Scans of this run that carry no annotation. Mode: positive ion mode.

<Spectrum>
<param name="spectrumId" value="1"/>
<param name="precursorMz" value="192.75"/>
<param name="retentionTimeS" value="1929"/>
<mz_array>100.0747 189.9832 114.0905 70.0644 152.0362 119.9173 56.0490 174.0074 118.9227 176.0011 79.0210 175.0072 61.0094 72.9361 87.0677 100.9118 146.9416 56.9638</mz_array>
<intensity_array>1.000 0.344 0.294 0.239 0.143 0.128 0.122 0.115 0.110 0.107 0.100 0.096 0.069 0.066 0.056 0.051 0.048 0.045</intensity_array>
</Spectrum>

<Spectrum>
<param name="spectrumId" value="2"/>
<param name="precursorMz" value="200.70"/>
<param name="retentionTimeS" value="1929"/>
<mz_array>135.9467 57.9342 120.9235 119.9154 163.9527 197.0615 137.9423 198.0571 100.0742 79.0207 122.9179 59.9291 121.9117 101.0781 165.9471 105.8996 70.0645 72.9367</mz_array>
<intensity_array>1.000 0.683 0.518 0.478 0.439 0.420 0.394 0.283 0.270 0.228 0.226 0.223 0.181 0.166 0.144 0.138 0.096 0.095</intensity_array>
</Spectrum>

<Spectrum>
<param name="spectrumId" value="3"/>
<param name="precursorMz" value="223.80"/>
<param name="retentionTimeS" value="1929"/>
<mz_array>103.0056 146.9943 105.0016 104.0055 148.9918 79.0203 196.0617 147.9956 87.9815 100.9882 130.9591 128.9436 142.9887 62.0166 100.0736</mz_array>
<intensity_array>1.000 0.598 0.169 0.137 0.100 0.097 0.088 0.086 0.079 0.078 0.066 0.052 0.047 0.044 0.043</intensity_array>
</Spectrum>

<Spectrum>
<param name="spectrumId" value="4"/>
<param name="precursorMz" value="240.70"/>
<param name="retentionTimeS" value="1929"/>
<mz_array>58.0651 163.9844 218.0315 148.9616 196.0610 81.0693 123.1153 84.9591 162.9726 140.1416 174.0049 84.0804 165.9812 164.9845 79.0530 95.0844 67.0543</mz_array>
<intensity_array>1.000 0.375 0.357 0.288 0.287 0.267 0.258 0.169 0.085 0.083 0.083 0.072 0.068 0.062 0.057 0.052 0.045</intensity_array>
</Spectrum>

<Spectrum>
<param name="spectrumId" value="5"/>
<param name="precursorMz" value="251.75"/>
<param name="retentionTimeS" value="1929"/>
<mz_array>196.0620 218.0304 170.9153 234.0070 172.9125 134.9448 119.9162 174.0045 168.9147 155.8910 153.8912 220.0264 219.0325 100.0746 121.9118 120.9238 174.9060 136.9332</mz_array>
<intensity_array>1.000 0.899 0.890 0.587 0.548 0.412 0.356 0.330 0.309 0.283 0.208 0.191 0.188 0.185 0.177 0.158 0.144 0.136</intensity_array>
</Spectrum>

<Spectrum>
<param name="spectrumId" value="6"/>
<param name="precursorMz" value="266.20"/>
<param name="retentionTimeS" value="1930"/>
<mz_array>134.9399 196.0617 136.9535 79.0208 136.9364 251.9797 133.9475 180.9792 117.0203 118.9230 138.9494 104.9294 249.9764 100.0743 218.0316 102.9138 182.9403 135.9464</mz_array>
<intensity_array>1.000 0.909 0.468 0.400 0.376 0.374 0.335 0.288 0.282 0.235 0.227 0.227 0.198 0.178 0.167 0.151 0.150 0.142</intensity_array>
</Spectrum>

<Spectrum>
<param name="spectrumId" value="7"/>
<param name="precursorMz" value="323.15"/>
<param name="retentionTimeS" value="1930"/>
<mz_array>196.0620 251.9811 234.0078 253.9752 218.0313 249.9778 269.1397 170.9151 163.9841 251.0923 172.9112 179.9614 207.1031 152.9433 259.1172 162.9711 299.0156 309.2001</mz_array>
<intensity_array>1.000 0.842 0.473 0.369 0.284 0.217 0.204 0.190 0.176 0.162 0.151 0.147 0.140 0.124 0.114 0.097 0.092 0.092</intensity_array>
</Spectrum>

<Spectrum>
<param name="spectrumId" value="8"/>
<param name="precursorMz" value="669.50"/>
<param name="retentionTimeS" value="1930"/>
<mz_array>196.0623 413.0859 234.0150 429.0627 218.0383 447.0340 651.3964 251.9808 331.1259 391.1151 449.0307 409.1696 414.0858 415.0837 445.0343 402.0984 621.4062 624.1147</mz_array>
<intensity_array>1.000 0.364 0.303 0.214 0.209 0.207 0.160 0.120 0.114 0.103 0.102 0.098 0.095 0.092 0.082 0.081 0.076 0.073</intensity_array>
</Spectrum>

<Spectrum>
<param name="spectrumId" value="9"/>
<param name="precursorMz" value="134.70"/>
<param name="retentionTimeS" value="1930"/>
<mz_array>58.9876 62.9896 82.9906 50.9722 74.9755 57.9343 81.9890 72.9363 75.9800 78.0137 84.9582 73.9743 101.9962 85.9615 102.9695 104.9644 86.9561 61.0100</mz_array>
<intensity_array>1.000 0.811 0.514 0.350 0.339 0.201 0.180 0.143 0.127 0.114 0.109 0.105 0.103 0.096 0.086 0.077 0.073 0.068</intensity_array>
</Spectrum>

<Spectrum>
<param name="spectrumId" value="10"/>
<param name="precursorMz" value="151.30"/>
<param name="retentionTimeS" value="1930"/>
<mz_array>57.9341 72.9361 59.9296 62.9897 74.9355 120.9233 61.9268 137.9418 119.9159 61.0104 139.9381 135.9453 102.9271 122.9175 124.9139 71.9302 118.9077 130.9498</mz_array>
<intensity_array>1.000 0.521 0.510 0.334 0.204 0.203 0.187 0.165 0.150 0.143 0.142 0.140 0.123 0.118 0.106 0.096 0.090 0.084</intensity_array>
</Spectrum>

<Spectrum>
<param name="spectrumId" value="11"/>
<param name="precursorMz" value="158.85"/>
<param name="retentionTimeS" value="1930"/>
<mz_array>79.0202 63.9974 57.9346 119.9169 120.9235 61.0107 135.9465 62.9890 59.9294 56.9646 100.0751 58.0643 62.0174 78.0117 81.0155 105.9001</mz_array>
<intensity_array>1.000 0.605 0.278 0.269 0.198 0.193 0.174 0.135 0.124 0.083 0.078 0.066 0.064 0.052 0.042 0.041</intensity_array>
</Spectrum>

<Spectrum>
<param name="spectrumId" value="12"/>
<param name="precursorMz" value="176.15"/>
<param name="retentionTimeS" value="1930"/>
<mz_array>101.0020 57.9344 134.9533 79.0200 101.9996 135.9459 120.9209 70.0639 58.9874 119.9164 72.9339 55.9339 122.9192 56.9416 97.9924 59.9289 163.9512 101.9213</mz_array>
<intensity_array>1.000 0.225 0.181 0.141 0.117 0.117 0.115 0.101 0.098 0.080 0.066 0.059 0.057 0.056 0.055 0.054 0.048 0.046</intensity_array>
</Spectrum>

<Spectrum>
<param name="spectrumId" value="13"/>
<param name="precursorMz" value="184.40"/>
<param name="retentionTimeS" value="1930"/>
<mz_array>174.0047 79.0207 130.9504 118.9991 102.9690 102.9134 175.0047 108.0280 84.9590 57.9343 104.9282 100.9889 103.9392 181.9522 100.0735 56.0492 135.9466 104.9071</mz_array>
<intensity_array>1.000 0.274 0.243 0.141 0.140 0.131 0.124 0.118 0.097 0.096 0.085 0.081 0.075 0.075 0.069 0.068 0.061 0.058</intensity_array>
</Spectrum>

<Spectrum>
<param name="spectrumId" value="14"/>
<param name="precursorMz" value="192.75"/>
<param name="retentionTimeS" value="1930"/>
<mz_array>100.0747 189.9827 114.0898 70.0643 174.0037 176.0023 119.9172 152.0357 175.0050 56.0492 118.9228 79.0208 72.9359 61.0090 100.9127 56.9644 87.0652 108.0099</mz_array>
<intensity_array>1.000 0.352 0.299 0.232 0.149 0.138 0.122 0.121 0.120 0.119 0.109 0.092 0.063 0.062 0.061 0.059 0.057 0.054</intensity_array>
</Spectrum>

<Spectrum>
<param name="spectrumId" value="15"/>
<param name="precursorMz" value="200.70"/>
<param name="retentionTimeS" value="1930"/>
<mz_array>135.9478 57.9343 120.9227 163.9537 137.9417 100.0751 119.9159 122.9184 197.0626 198.0548 79.0218 105.9006 121.9122 59.9295 101.0768 165.9489 100.9887 61.0089</mz_array>
<intensity_array>1.000 0.671 0.521 0.456 0.431 0.367 0.363 0.271 0.265 0.246 0.230 0.197 0.191 0.187 0.176 0.157 0.110 0.096</intensity_array>
</Spectrum>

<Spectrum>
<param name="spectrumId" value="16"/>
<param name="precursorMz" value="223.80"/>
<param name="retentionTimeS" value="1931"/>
<mz_array>103.0048 146.9942 104.0052 105.0020 79.0212 148.9893 147.9942 196.0617 87.9820 130.9601 100.9895 142.9888 62.0169 100.0748</mz_array>
<intensity_array>1.000 0.635 0.170 0.148 0.108 0.096 0.094 0.087 0.074 0.066 0.059 0.056 0.045 0.044</intensity_array>
</Spectrum>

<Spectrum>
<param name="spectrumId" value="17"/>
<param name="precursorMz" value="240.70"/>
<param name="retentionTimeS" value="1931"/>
<mz_array>58.0651 218.0299 163.9838 123.1155 81.0685 148.9609 196.0607 84.9588 140.1417 162.9704 174.0040 84.0813 165.9800 164.9837 79.0532 150.9567 100.0728 85.9711</mz_array>
<intensity_array>1.000 0.465 0.355 0.297 0.285 0.276 0.263 0.200 0.091 0.090 0.087 0.085 0.076 0.062 0.056 0.054 0.049 0.043</intensity_array>
</Spectrum>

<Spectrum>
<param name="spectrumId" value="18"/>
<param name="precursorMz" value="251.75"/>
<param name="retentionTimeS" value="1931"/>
<mz_array>196.0612 218.0303 170.9142 234.0078 172.9106 134.9444 119.9153 174.0035 168.9135 155.8901 153.8909 220.0248 100.0747 219.0309 120.9230 174.9059 121.9105 136.9336</mz_array>
<intensity_array>1.000 0.939 0.843 0.654 0.583 0.448 0.345 0.331 0.280 0.265 0.195 0.192 0.175 0.158 0.144 0.128 0.126 0.123</intensity_array>
</Spectrum>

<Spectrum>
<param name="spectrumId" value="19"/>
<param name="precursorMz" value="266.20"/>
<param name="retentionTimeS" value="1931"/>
<mz_array>134.9398 196.0614 136.9528 251.9791 136.9363 79.0206 133.9460 117.0202 118.9233 104.9284 138.9485 180.9801 249.9760 100.0739 253.9746 218.0312 182.9408 101.9490</mz_array>
<intensity_array>1.000 0.984 0.514 0.449 0.420 0.393 0.367 0.334 0.273 0.265 0.246 0.241 0.216 0.181 0.175 0.168 0.158 0.145</intensity_array>
</Spectrum>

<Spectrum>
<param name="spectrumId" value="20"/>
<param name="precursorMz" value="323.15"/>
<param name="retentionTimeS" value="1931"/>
<mz_array>196.0616 251.9798 234.0072 253.9748 218.0310 249.9778 170.9142 163.9841 172.9110 179.9611 152.9443 309.1990 162.9709 100.0741 134.9386 197.0632 259.1172 252.9808</mz_array>
<intensity_array>1.000 0.858 0.445 0.340 0.296 0.193 0.193 0.160 0.140 0.132 0.127 0.125 0.095 0.095 0.078 0.074 0.067 0.065</intensity_array>
</Spectrum>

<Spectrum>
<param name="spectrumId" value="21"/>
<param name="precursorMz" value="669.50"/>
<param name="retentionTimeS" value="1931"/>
<mz_array>196.0619 413.0857 234.0145 429.0620 447.0325 218.0384 651.3961 251.9803 391.1165 621.4057 449.0289 415.0825 414.0876 445.0313 637.3810 402.0992 624.1138 197.0638</mz_array>
<intensity_array>1.000 0.391 0.304 0.245 0.229 0.223 0.188 0.124 0.121 0.116 0.104 0.101 0.098 0.090 0.089 0.081 0.078 0.068</intensity_array>
</Spectrum>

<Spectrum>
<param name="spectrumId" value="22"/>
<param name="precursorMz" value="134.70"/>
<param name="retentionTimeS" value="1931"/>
<mz_array>58.9877 62.9897 82.9914 74.9763 50.9723 81.9892 57.9342 72.9367 84.9579 73.9745 78.0119 75.9800 101.9972 85.9603 86.9571 102.9675 61.0098 103.9938</mz_array>
<intensity_array>1.000 0.841 0.571 0.365 0.335 0.266 0.197 0.168 0.122 0.122 0.118 0.113 0.112 0.097 0.091 0.086 0.084 0.081</intensity_array>
</Spectrum>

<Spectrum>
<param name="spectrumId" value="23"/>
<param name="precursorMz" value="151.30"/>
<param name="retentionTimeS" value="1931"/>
<mz_array>57.9341 72.9370 59.9291 62.9898 74.9362 120.9225 61.9272 122.9188 61.0104 139.9394 119.9154 135.9469 137.9405 64.9854 118.9069 55.9343 116.9064 121.9093</mz_array>
<intensity_array>1.000 0.575 0.558 0.328 0.237 0.197 0.162 0.156 0.139 0.127 0.123 0.122 0.113 0.112 0.106 0.105 0.097 0.094</intensity_array>
</Spectrum>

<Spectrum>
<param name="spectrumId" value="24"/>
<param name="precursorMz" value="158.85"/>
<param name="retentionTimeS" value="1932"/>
<mz_array>79.0213 63.9973 57.9346 119.9162 120.9242 61.0110 135.9469 59.9294 62.9888 56.9635 58.0639 121.9126 62.0176 100.0754 137.9432 61.9277 105.9007 56.0499</mz_array>
<intensity_array>1.000 0.608 0.287 0.283 0.237 0.204 0.195 0.142 0.126 0.098 0.079 0.069 0.057 0.056 0.053 0.045 0.045 0.045</intensity_array>
</Spectrum>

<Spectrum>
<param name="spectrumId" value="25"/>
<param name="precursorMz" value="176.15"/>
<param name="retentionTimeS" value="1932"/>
<mz_array>101.0019 134.9540 57.9344 79.0197 70.0640 101.9995 120.9222 135.9462 58.9866 72.9361 59.9291 55.9341 101.9221 117.0195 119.9136 56.9421 102.9284</mz_array>
<intensity_array>1.000 0.174 0.169 0.145 0.104 0.101 0.086 0.083 0.060 0.060 0.055 0.048 0.048 0.047 0.047 0.044 0.041</intensity_array>
</Spectrum>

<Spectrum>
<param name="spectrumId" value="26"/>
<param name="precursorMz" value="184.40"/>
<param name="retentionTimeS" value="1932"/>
<mz_array>174.0047 130.9509 79.0201 102.9689 119.0014 108.0275 84.9583 102.9124 181.9523 175.0064 100.9896 57.9343 104.9286 103.9399 61.0102 144.9666 135.9471 104.9086</mz_array>
<intensity_array>1.000 0.188 0.188 0.163 0.154 0.130 0.117 0.116 0.096 0.096 0.092 0.088 0.076 0.066 0.062 0.053 0.051 0.049</intensity_array>
</Spectrum>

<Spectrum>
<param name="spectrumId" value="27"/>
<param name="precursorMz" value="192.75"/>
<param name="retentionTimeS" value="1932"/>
<mz_array>100.0749 114.0901 189.9814 70.0650 176.0005 56.0496 119.9176 152.0355 174.0044 175.0065 118.9226 79.0204 72.9370 100.9135 61.0092 56.9651 87.0674 146.9400</mz_array>
<intensity_array>1.000 0.324 0.291 0.233 0.148 0.142 0.127 0.126 0.120 0.119 0.108 0.103 0.090 0.073 0.066 0.056 0.053 0.052</intensity_array>
</Spectrum>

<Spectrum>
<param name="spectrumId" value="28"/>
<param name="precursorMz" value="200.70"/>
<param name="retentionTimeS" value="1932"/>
<mz_array>135.9471 120.9228 57.9340 119.9163 137.9413 163.9534 100.0747 197.0637 101.0766 79.0206 122.9188 198.0581 105.9002 59.9293 121.9113 165.9465 72.9367 70.0643</mz_array>
<intensity_array>1.000 0.619 0.607 0.463 0.453 0.367 0.364 0.356 0.269 0.265 0.243 0.225 0.187 0.180 0.155 0.150 0.096 0.080</intensity_array>
</Spectrum>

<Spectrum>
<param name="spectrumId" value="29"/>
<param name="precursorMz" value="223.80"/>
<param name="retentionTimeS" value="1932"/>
<mz_array>103.0053 146.9942 105.0015 104.0061 147.9952 196.0627 148.9913 79.0205 100.9891 128.9442 142.9889 87.9810 130.9604 62.0181 100.0733 174.0038</mz_array>
<intensity_array>1.000 0.616 0.146 0.134 0.110 0.101 0.097 0.094 0.070 0.060 0.060 0.060 0.056 0.051 0.047 0.040</intensity_array>
</Spectrum>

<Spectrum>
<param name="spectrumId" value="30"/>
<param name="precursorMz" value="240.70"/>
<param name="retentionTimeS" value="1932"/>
<mz_array>58.0653 218.0305 163.9843 196.0621 148.9606 81.0692 123.1151 84.9586 174.0048 162.9703 84.0800 165.9814 85.9711 140.1415 150.9580 79.0534 164.9858 149.9610</mz_array>
<intensity_array>1.000 0.428 0.393 0.327 0.317 0.263 0.249 0.165 0.101 0.087 0.077 0.075 0.071 0.060 0.059 0.049 0.042 0.040</intensity_array>
</Spectrum>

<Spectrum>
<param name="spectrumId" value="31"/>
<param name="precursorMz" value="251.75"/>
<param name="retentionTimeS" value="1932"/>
<mz_array>196.0616 218.0313 170.9148 234.0080 172.9120 134.9439 174.0048 119.9159 168.9145 155.8904 220.0279 153.8913 100.0737 219.0330 157.8869 121.9110 174.9084 120.9240</mz_array>
<intensity_array>1.000 0.913 0.795 0.587 0.533 0.455 0.334 0.322 0.291 0.233 0.190 0.187 0.185 0.179 0.151 0.145 0.144 0.140</intensity_array>
</Spectrum>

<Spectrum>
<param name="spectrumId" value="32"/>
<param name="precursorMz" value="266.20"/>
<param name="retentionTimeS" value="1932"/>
<mz_array>134.9386 196.0612 136.9530 251.9794 79.0209 133.9452 136.9352 117.0210 118.9231 104.9287 180.9793 138.9497 249.9765 182.9413 253.9751 100.0741 195.9459 101.9481</mz_array>
<intensity_array>1.000 0.962 0.522 0.425 0.377 0.325 0.307 0.298 0.259 0.240 0.224 0.196 0.192 0.177 0.169 0.154 0.135 0.128</intensity_array>
</Spectrum>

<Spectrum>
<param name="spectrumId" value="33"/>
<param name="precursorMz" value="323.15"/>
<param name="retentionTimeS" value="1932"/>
<mz_array>196.0612 251.9797 234.0073 253.9755 218.0297 249.9783 170.9152 163.9835 172.9104 179.9601 152.9434 309.1998 242.2088 162.9709 100.0742 197.0633 134.9386 252.9814</mz_array>
<intensity_array>1.000 0.800 0.431 0.304 0.269 0.202 0.179 0.170 0.131 0.129 0.117 0.108 0.098 0.090 0.089 0.082 0.070 0.069</intensity_array>
</Spectrum>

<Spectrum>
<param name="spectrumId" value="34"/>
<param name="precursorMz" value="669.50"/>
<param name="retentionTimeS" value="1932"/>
<mz_array>196.0619 413.0852 234.0142 429.0622 447.0326 218.0383 651.3922 621.4070 637.3820 251.9801 391.1149 449.0282 415.0808 414.0868 445.0315 607.3710 402.0989 635.4082</mz_array>
<intensity_array>1.000 0.395 0.307 0.237 0.235 0.228 0.199 0.165 0.135 0.129 0.116 0.110 0.102 0.102 0.093 0.093 0.085 0.075</intensity_array>
</Spectrum>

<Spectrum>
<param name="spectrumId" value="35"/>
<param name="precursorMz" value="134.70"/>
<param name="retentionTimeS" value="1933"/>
<mz_array>58.9877 62.9896 82.9910 50.9722 74.9774 81.9894 57.9342 72.9362 84.9575 75.9807 78.0126 73.9743 101.9971 85.9625 61.0107 102.9667 86.9562 64.9853</mz_array>
<intensity_array>1.000 0.818 0.545 0.342 0.314 0.233 0.175 0.154 0.125 0.116 0.109 0.108 0.105 0.097 0.087 0.087 0.079 0.072</intensity_array>
</Spectrum>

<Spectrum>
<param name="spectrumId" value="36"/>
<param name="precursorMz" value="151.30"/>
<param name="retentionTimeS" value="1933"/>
<mz_array>57.9343 59.9295 72.9363 62.9891 74.9360 120.9236 61.9273 61.0091 135.9455 139.9385 78.0121 122.9154 119.9148 137.9409 102.9280 118.9081 124.9154 62.0183</mz_array>
<intensity_array>1.000 0.516 0.506 0.375 0.255 0.215 0.204 0.164 0.164 0.144 0.143 0.141 0.134 0.127 0.113 0.092 0.085 0.081</intensity_array>
</Spectrum>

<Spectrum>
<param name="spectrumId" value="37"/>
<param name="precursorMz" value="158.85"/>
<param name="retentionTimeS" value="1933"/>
<mz_array>79.0205 63.9968 57.9339 119.9162 62.9899 61.0106 120.9236 135.9471 59.9298 62.0173 56.9643 100.0730 58.0643 137.9428 121.9114 81.0156 56.0483 102.9130</mz_array>
<intensity_array>1.000 0.743 0.305 0.287 0.155 0.154 0.151 0.150 0.118 0.096 0.094 0.074 0.071 0.051 0.049 0.043 0.042 0.040</intensity_array>
</Spectrum>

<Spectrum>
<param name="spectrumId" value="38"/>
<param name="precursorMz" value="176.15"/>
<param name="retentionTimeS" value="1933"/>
<mz_array>101.0027 134.9532 79.0206 57.9338 70.0639 135.9464 120.9225 117.0202 58.9875 72.9357 59.9299 101.9980 55.9335 119.9150 101.9222 56.9410 102.9273</mz_array>
<intensity_array>1.000 0.233 0.177 0.138 0.105 0.084 0.083 0.073 0.072 0.064 0.056 0.055 0.051 0.051 0.046 0.045 0.044</intensity_array>
</Spectrum>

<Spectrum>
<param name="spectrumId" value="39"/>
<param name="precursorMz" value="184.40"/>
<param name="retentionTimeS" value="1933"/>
<mz_array>174.0048 130.9505 79.0208 102.9681 118.9998 108.0281 175.0053 102.9120 104.9287 84.9586 57.9337 56.0489 135.9461 181.9536 100.9893 70.0633 103.9407 100.0747</mz_array>
<intensity_array>1.000 0.245 0.243 0.153 0.146 0.134 0.126 0.126 0.115 0.103 0.094 0.079 0.077 0.073 0.069 0.055 0.054 0.054</intensity_array>
</Spectrum>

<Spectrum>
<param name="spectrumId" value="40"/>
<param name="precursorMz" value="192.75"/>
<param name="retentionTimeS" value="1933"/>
<mz_array>100.0749 189.9823 70.0646 114.0896 176.0017 152.0353 119.9175 56.0491 118.9235 175.0054 79.0210 174.0041 72.9362 61.0100 87.0675 108.0089 146.9402 57.0570</mz_array>
<intensity_array>1.000 0.364 0.258 0.255 0.159 0.138 0.131 0.128 0.127 0.119 0.107 0.099 0.086 0.071 0.070 0.067 0.060 0.052</intensity_array>
</Spectrum>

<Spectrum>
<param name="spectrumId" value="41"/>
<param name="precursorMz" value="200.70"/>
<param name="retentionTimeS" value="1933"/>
<mz_array>135.9461 120.9239 57.9342 119.9151 100.0741 163.9530 197.0655 137.9422 198.0564 101.0791 122.9188 59.9293 79.0200 121.9093 165.9494 105.9004 148.9293 70.0630</mz_array>
<intensity_array>1.000 0.561 0.513 0.431 0.365 0.364 0.344 0.310 0.270 0.236 0.223 0.217 0.207 0.154 0.148 0.138 0.097 0.081</intensity_array>
</Spectrum>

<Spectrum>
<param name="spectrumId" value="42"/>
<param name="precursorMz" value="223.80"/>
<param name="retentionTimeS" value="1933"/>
<mz_array>103.0054 146.9943 104.0064 105.0016 148.9910 79.0199 147.9965 196.0626 100.9881 87.9821 130.9598 134.9521 142.9885 62.0180 128.9430</mz_array>
<intensity_array>1.000 0.604 0.150 0.148 0.104 0.100 0.084 0.079 0.078 0.074 0.068 0.068 0.066 0.050 0.048</intensity_array>
</Spectrum>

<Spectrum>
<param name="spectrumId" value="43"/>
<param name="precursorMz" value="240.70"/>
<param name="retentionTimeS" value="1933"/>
<mz_array>58.0652 218.0296 163.9839 81.0692 123.1150 148.9607 196.0615 84.9590 174.0038 162.9720 84.0802 140.1417 164.9835 165.9817 59.0682 79.0523 150.9594</mz_array>
<intensity_array>1.000 0.393 0.352 0.319 0.265 0.251 0.226 0.193 0.091 0.082 0.079 0.075 0.053 0.048 0.047 0.045 0.041</intensity_array>
</Spectrum>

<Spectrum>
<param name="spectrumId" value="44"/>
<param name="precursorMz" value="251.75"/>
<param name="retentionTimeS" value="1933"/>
<mz_array>196.0608 218.0309 170.9148 234.0075 172.9110 134.9406 119.9155 174.0049 220.0266 155.8910 219.0299 100.0746 121.9114 174.9095 120.9233 168.9151 136.9353 157.8872</mz_array>
<intensity_array>1.000 0.932 0.774 0.644 0.544 0.404 0.396 0.370 0.197 0.195 0.192 0.188 0.144 0.144 0.138 0.136 0.124 0.121</intensity_array>
</Spectrum>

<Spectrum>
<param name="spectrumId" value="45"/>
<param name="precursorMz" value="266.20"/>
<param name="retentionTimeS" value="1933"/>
<mz_array>134.9394 196.0610 136.9521 251.9783 79.0208 136.9361 133.9465 118.9224 117.0204 104.9288 138.9497 180.9825 182.9405 253.9767 100.0756 218.0288 195.9464 196.9741</mz_array>
<intensity_array>1.000 0.890 0.502 0.428 0.425 0.424 0.375 0.307 0.285 0.272 0.248 0.218 0.198 0.187 0.171 0.159 0.155 0.154</intensity_array>
</Spectrum>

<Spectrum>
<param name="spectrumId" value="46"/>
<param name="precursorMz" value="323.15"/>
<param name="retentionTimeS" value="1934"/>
<mz_array>196.0616 251.9798 234.0078 253.9755 218.0313 170.9148 163.9837 242.2078 172.9100 152.9433 179.9606 249.9758 309.2005 162.9725 134.9387 100.0748 197.0636 252.9810</mz_array>
<intensity_array>1.000 0.879 0.485 0.382 0.330 0.205 0.170 0.166 0.153 0.127 0.115 0.109 0.102 0.098 0.085 0.084 0.075 0.073</intensity_array>
</Spectrum>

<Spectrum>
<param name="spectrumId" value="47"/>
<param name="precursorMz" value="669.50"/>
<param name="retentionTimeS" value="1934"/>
<mz_array>196.0620 413.0852 234.0144 429.0623 447.0328 218.0389 621.4066 651.3943 637.3817 391.1153 251.9803 449.0288 414.0855 607.3725 415.0818 242.2086 402.0983 624.1159</mz_array>
<intensity_array>1.000 0.404 0.290 0.248 0.242 0.215 0.212 0.160 0.151 0.124 0.118 0.110 0.109 0.104 0.095 0.090 0.090 0.077</intensity_array>
</Spectrum>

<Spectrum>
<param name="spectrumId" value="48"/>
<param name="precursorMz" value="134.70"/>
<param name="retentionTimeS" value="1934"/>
<mz_array>58.9876 62.9896 82.9907 74.9777 50.9719 81.9891 57.9343 72.9361 73.9745 78.0116 84.9579 101.9968 75.9791 86.9565 85.9609 102.9676 64.9846 104.9643</mz_array>
<intensity_array>1.000 0.934 0.573 0.363 0.316 0.241 0.197 0.167 0.126 0.123 0.108 0.103 0.094 0.093 0.093 0.089 0.088 0.080</intensity_array>
</Spectrum>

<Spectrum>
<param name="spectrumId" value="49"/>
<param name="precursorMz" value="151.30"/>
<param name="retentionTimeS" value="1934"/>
<mz_array>57.9343 59.9297 72.9362 62.9890 122.9189 74.9363 61.9268 120.9229 139.9394 61.0108 135.9460 119.9158 137.9398 121.9106 55.9331 78.0127 116.9060 130.9492</mz_array>
<intensity_array>1.000 0.488 0.456 0.315 0.243 0.206 0.204 0.182 0.147 0.144 0.136 0.121 0.120 0.101 0.090 0.077 0.075 0.075</intensity_array>
</Spectrum>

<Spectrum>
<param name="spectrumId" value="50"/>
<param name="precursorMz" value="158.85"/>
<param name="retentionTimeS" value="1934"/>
<mz_array>79.0203 63.9971 57.9343 119.9161 120.9224 61.0104 135.9456 62.9894 56.9648 59.9290 58.0644 62.0173 121.9095 137.9406 78.0126</mz_array>
<intensity_array>1.000 0.546 0.289 0.226 0.179 0.146 0.136 0.135 0.123 0.116 0.079 0.059 0.052 0.042 0.040</intensity_array>
</Spectrum>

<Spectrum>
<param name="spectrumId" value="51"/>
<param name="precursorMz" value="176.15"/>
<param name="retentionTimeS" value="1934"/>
<mz_array>101.0018 134.9521 79.0193 57.9337 120.9225 101.9963 135.9468 56.9421 72.9362 59.9291 70.0633 58.9880 101.9198 121.9114 132.9388 102.9121</mz_array>
<intensity_array>1.000 0.262 0.209 0.195 0.111 0.106 0.091 0.079 0.071 0.067 0.064 0.062 0.054 0.054 0.048 0.044</intensity_array>
</Spectrum>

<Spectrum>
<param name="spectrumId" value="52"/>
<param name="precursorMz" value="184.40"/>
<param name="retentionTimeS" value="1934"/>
<mz_array>174.0048 130.9501 79.0211 175.0049 102.9134 108.0275 102.9690 118.9991 100.9894 181.9540 104.9281 84.9572 179.0030 103.9400 57.9337 56.0490 104.9084 101.9958</mz_array>
<intensity_array>1.000 0.245 0.212 0.161 0.144 0.121 0.121 0.120 0.107 0.099 0.076 0.072 0.068 0.063 0.061 0.053 0.051 0.050</intensity_array>
</Spectrum>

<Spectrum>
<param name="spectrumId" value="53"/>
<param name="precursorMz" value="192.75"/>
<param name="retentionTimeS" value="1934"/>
<mz_array>100.0750 189.9818 114.0894 70.0644 176.0017 174.0051 118.9229 152.0348 56.0495 79.0198 175.0072 119.9169 100.9137 61.0100 72.9362 146.9398 108.0092 87.0659</mz_array>
<intensity_array>1.000 0.376 0.262 0.249 0.179 0.144 0.144 0.136 0.117 0.115 0.113 0.109 0.090 0.076 0.073 0.065 0.055 0.054</intensity_array>
</Spectrum>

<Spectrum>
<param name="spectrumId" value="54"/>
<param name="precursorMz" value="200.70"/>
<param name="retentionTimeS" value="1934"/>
<mz_array>135.9470 57.9336 120.9228 119.9161 163.9518 137.9416 100.0735 197.0641 198.0573 59.9298 79.0203 105.8997 122.9187 101.0778 165.9471 121.9096 100.9893 139.9390</mz_array>
<intensity_array>1.000 0.644 0.627 0.487 0.482 0.407 0.396 0.369 0.329 0.284 0.251 0.239 0.213 0.192 0.179 0.169 0.119 0.086</intensity_array>
</Spectrum>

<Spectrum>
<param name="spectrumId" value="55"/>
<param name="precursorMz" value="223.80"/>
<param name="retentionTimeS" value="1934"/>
<mz_array>103.0049 146.9934 104.0052 105.0016 148.9906 79.0195 87.9816 196.0596 147.9940 130.9597 100.9878 142.9880 100.0733 62.0178 128.9445 134.9529 174.9482</mz_array>
<intensity_array>1.000 0.590 0.157 0.150 0.096 0.092 0.090 0.086 0.075 0.074 0.074 0.067 0.062 0.047 0.045 0.040 0.040</intensity_array>
</Spectrum>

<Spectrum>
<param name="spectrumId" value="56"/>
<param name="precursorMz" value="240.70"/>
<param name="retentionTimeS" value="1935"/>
<mz_array>58.0648 218.0306 163.9834 148.9612 81.0688 123.1149 196.0613 84.9580 174.0057 162.9705 140.1411 84.0792 150.9563 165.9823 79.0536 164.9838 67.0539 85.9716</mz_array>
<intensity_array>1.000 0.333 0.330 0.276 0.275 0.250 0.246 0.170 0.090 0.087 0.083 0.074 0.058 0.057 0.048 0.048 0.045 0.041</intensity_array>
</Spectrum>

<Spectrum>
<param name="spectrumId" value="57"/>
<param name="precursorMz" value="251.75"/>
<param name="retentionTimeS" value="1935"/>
<mz_array>196.0613 218.0296 170.9144 234.0076 172.9107 134.9457 119.9151 174.0038 168.9146 155.8903 153.8906 100.0745 219.0316 120.9234 220.0263 121.9108 157.8876 174.9069</mz_array>
<intensity_array>1.000 0.827 0.822 0.578 0.520 0.493 0.376 0.360 0.307 0.289 0.223 0.200 0.175 0.145 0.142 0.136 0.130 0.127</intensity_array>
</Spectrum>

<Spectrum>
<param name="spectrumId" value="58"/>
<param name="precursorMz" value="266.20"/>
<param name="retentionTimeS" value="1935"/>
<mz_array>134.9390 196.0606 136.9516 251.9786 136.9373 79.0205 133.9455 117.0196 104.9287 138.9487 118.9225 180.9804 249.9734 218.0305 100.0744 101.9489 182.9381 253.9732</mz_array>
<intensity_array>1.000 0.908 0.529 0.406 0.389 0.374 0.299 0.274 0.249 0.239 0.231 0.223 0.199 0.192 0.177 0.159 0.141 0.141</intensity_array>
</Spectrum>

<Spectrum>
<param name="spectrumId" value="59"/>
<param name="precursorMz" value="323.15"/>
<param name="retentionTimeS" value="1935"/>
<mz_array>196.0612 251.9793 234.0073 253.9750 218.0297 249.9771 170.9146 172.9109 163.9825 152.9432 242.2070 179.9609 162.9718 100.0740 123.1152 136.0498 134.9372 252.9805</mz_array>
<intensity_array>1.000 0.826 0.445 0.338 0.293 0.209 0.185 0.144 0.142 0.116 0.111 0.105 0.102 0.100 0.092 0.086 0.073 0.065</intensity_array>
</Spectrum>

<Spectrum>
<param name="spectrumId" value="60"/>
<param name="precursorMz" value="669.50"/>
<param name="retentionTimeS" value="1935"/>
<mz_array>196.0620 413.0850 621.4078 234.0147 429.0628 447.0321 637.3817 218.0382 651.3960 607.3730 251.9802 391.1161 449.0288 445.0313 415.0817 414.0866 622.4113 624.1160</mz_array>
<intensity_array>1.000 0.406 0.320 0.300 0.247 0.232 0.231 0.223 0.175 0.140 0.130 0.124 0.115 0.101 0.100 0.100 0.097 0.085</intensity_array>
</Spectrum>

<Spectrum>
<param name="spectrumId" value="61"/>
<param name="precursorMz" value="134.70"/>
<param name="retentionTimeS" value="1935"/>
<mz_array>58.9876 62.9897 82.9910 74.9771 50.9721 81.9896 57.9341 72.9368 75.9804 73.9745 78.0122 85.9615 101.9973 102.9676 84.9579 86.9563 61.0106 62.0172</mz_array>
<intensity_array>1.000 0.909 0.550 0.406 0.373 0.284 0.194 0.155 0.150 0.134 0.119 0.110 0.106 0.104 0.104 0.101 0.094 0.085</intensity_array>
</Spectrum>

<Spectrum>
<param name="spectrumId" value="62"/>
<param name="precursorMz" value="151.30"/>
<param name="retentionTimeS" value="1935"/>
<mz_array>57.9342 59.9291 72.9368 62.9892 74.9360 120.9224 61.9264 119.9151 139.9384 137.9435 122.9191 135.9459 61.0100 121.9105 55.9336 62.0181 102.9282 78.0129</mz_array>
<intensity_array>1.000 0.535 0.448 0.336 0.275 0.183 0.175 0.165 0.157 0.148 0.145 0.133 0.123 0.112 0.096 0.095 0.093 0.090</intensity_array>
</Spectrum>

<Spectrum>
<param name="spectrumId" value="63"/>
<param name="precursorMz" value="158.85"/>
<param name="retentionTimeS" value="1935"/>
<mz_array>79.0203 63.9972 57.9340 119.9167 120.9241 61.0098 135.9467 62.9889 59.9292 56.9641 58.0641 62.0173 78.0118 100.0754 121.9095 102.9137 137.9428 81.0153</mz_array>
<intensity_array>1.000 0.611 0.325 0.287 0.203 0.174 0.158 0.136 0.109 0.103 0.082 0.076 0.065 0.059 0.051 0.045 0.044 0.041</intensity_array>
</Spectrum>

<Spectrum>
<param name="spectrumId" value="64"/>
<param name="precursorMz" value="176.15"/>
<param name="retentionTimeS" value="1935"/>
<mz_array>101.0016 57.9349 134.9539 79.0204 135.9464 120.9235 58.9881 101.9982 70.0635 132.9403 56.9414 119.9148 59.9279 102.9288 101.9211 163.9511 121.9107 117.0194</mz_array>
<intensity_array>1.000 0.196 0.185 0.180 0.103 0.100 0.083 0.082 0.068 0.064 0.058 0.055 0.051 0.048 0.047 0.045 0.043 0.041</intensity_array>
</Spectrum>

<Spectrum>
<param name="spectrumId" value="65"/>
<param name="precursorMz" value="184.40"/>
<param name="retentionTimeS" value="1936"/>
<mz_array>174.0045 79.0202 130.9510 119.0008 102.9126 108.0278 175.0067 102.9680 57.9343 104.9274 84.9579 100.9884 181.9524 103.9398 56.0485 135.9439 104.9072 91.0532</mz_array>
<intensity_array>1.000 0.252 0.224 0.178 0.155 0.151 0.141 0.125 0.120 0.109 0.098 0.084 0.083 0.082 0.073 0.069 0.059 0.056</intensity_array>
</Spectrum>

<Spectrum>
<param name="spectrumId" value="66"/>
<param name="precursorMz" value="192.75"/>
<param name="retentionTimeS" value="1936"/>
<mz_array>100.0749 189.9819 114.0900 70.0645 119.9174 176.0020 152.0360 175.0057 174.0043 56.0491 79.0202 118.9228 72.9368 61.0097 100.9132 108.0089 57.0568 56.9645</mz_array>
<intensity_array>1.000 0.364 0.315 0.250 0.142 0.140 0.139 0.129 0.125 0.124 0.117 0.114 0.091 0.072 0.064 0.062 0.056 0.051</intensity_array>
</Spectrum>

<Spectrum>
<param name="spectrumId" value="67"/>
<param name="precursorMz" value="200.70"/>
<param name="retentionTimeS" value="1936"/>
<mz_array>135.9467 57.9342 120.9230 163.9532 137.9411 119.9158 100.0747 197.0636 198.0572 122.9184 59.9289 101.0769 105.9002 165.9453 121.9120 79.0193 148.9302 100.9883</mz_array>
<intensity_array>1.000 0.756 0.562 0.545 0.462 0.446 0.423 0.305 0.272 0.231 0.219 0.206 0.198 0.188 0.172 0.159 0.135 0.095</intensity_array>
</Spectrum>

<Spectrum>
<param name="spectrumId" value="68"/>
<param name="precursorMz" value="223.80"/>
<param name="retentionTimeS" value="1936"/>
<mz_array>103.0055 146.9940 104.0050 105.0020 147.9954 79.0203 148.9917 196.0596 100.9882 142.9896 87.9813 128.9450 130.9582 100.0756</mz_array>
<intensity_array>1.000 0.589 0.149 0.131 0.105 0.101 0.095 0.095 0.070 0.062 0.062 0.057 0.056 0.046</intensity_array>
</Spectrum>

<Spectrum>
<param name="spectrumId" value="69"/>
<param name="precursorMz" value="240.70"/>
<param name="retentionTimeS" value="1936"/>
<mz_array>58.0649 163.9838 218.0301 148.9603 81.0687 123.1147 196.0611 84.9589 174.0039 140.1403 162.9706 84.0792 164.9836 85.9702 165.9796 95.0853 79.0534 149.9615</mz_array>
<intensity_array>1.000 0.380 0.350 0.300 0.261 0.258 0.239 0.165 0.104 0.078 0.076 0.072 0.065 0.062 0.062 0.061 0.051 0.047</intensity_array>
</Spectrum>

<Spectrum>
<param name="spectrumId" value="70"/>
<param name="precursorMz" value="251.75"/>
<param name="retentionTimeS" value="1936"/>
<mz_array>196.0613 218.0306 170.9147 234.0072 172.9112 134.9442 119.9156 174.0052 168.9135 155.8905 100.0753 153.8915 219.0327 220.0293 120.9236 157.8875 174.9072 121.9109</mz_array>
<intensity_array>1.000 0.859 0.792 0.586 0.524 0.465 0.356 0.328 0.257 0.248 0.217 0.190 0.168 0.161 0.155 0.153 0.138 0.135</intensity_array>
</Spectrum>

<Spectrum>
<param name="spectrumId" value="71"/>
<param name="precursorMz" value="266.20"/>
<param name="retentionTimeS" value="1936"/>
<mz_array>196.0623 134.9401 136.9528 251.9795 79.0206 133.9462 136.9352 117.0203 118.9235 138.9503 180.9812 104.9277 249.9799 218.0290 101.9482 253.9763 195.9450 182.9409</mz_array>
<intensity_array>1.000 0.916 0.520 0.412 0.315 0.313 0.283 0.260 0.254 0.228 0.205 0.197 0.192 0.188 0.151 0.150 0.140 0.138</intensity_array>
</Spectrum>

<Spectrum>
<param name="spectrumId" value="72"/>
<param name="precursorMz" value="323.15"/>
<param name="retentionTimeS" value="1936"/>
<mz_array>196.0616 251.9797 234.0081 136.0513 253.9759 218.0300 249.9796 124.1102 170.9157 172.9106 163.9836 138.0471 179.9616 123.1157 152.9441 100.0753 162.9715 134.9381</mz_array>
<intensity_array>1.000 0.786 0.458 0.356 0.341 0.255 0.228 0.228 0.196 0.146 0.142 0.128 0.120 0.114 0.109 0.090 0.089 0.077</intensity_array>
</Spectrum>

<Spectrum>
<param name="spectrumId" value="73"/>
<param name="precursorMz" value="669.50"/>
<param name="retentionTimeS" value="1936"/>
<mz_array>196.0620 413.0855 621.4083 234.0145 637.3831 447.0323 429.0629 218.0383 607.3730 651.3945 251.9808 391.1138 622.4116 449.0292 414.0861 415.0813 445.0319 638.3880</mz_array>
<intensity_array>1.000 0.404 0.379 0.301 0.282 0.236 0.236 0.222 0.155 0.153 0.138 0.112 0.110 0.107 0.103 0.101 0.094 0.084</intensity_array>
</Spectrum>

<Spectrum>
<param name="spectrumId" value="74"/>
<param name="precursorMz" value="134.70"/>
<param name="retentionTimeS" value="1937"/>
<mz_array>58.9875 62.9894 82.9910 74.9786 50.9720 81.9893 57.9338 72.9358 75.9791 101.9959 78.0117 73.9740 102.9680 61.0098 84.9576 104.9643 85.9615 86.9553</mz_array>
<intensity_array>1.000 0.904 0.576 0.370 0.357 0.228 0.180 0.150 0.146 0.126 0.113 0.104 0.102 0.094 0.094 0.084 0.082 0.082</intensity_array>
</Spectrum>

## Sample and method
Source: Brachypodium distachyon
Instrument: TripleTOF 6600
Preparation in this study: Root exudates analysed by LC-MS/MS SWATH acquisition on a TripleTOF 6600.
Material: root exudate
Method: LC-MS/MS SWATH, TripleTOF 6600
Data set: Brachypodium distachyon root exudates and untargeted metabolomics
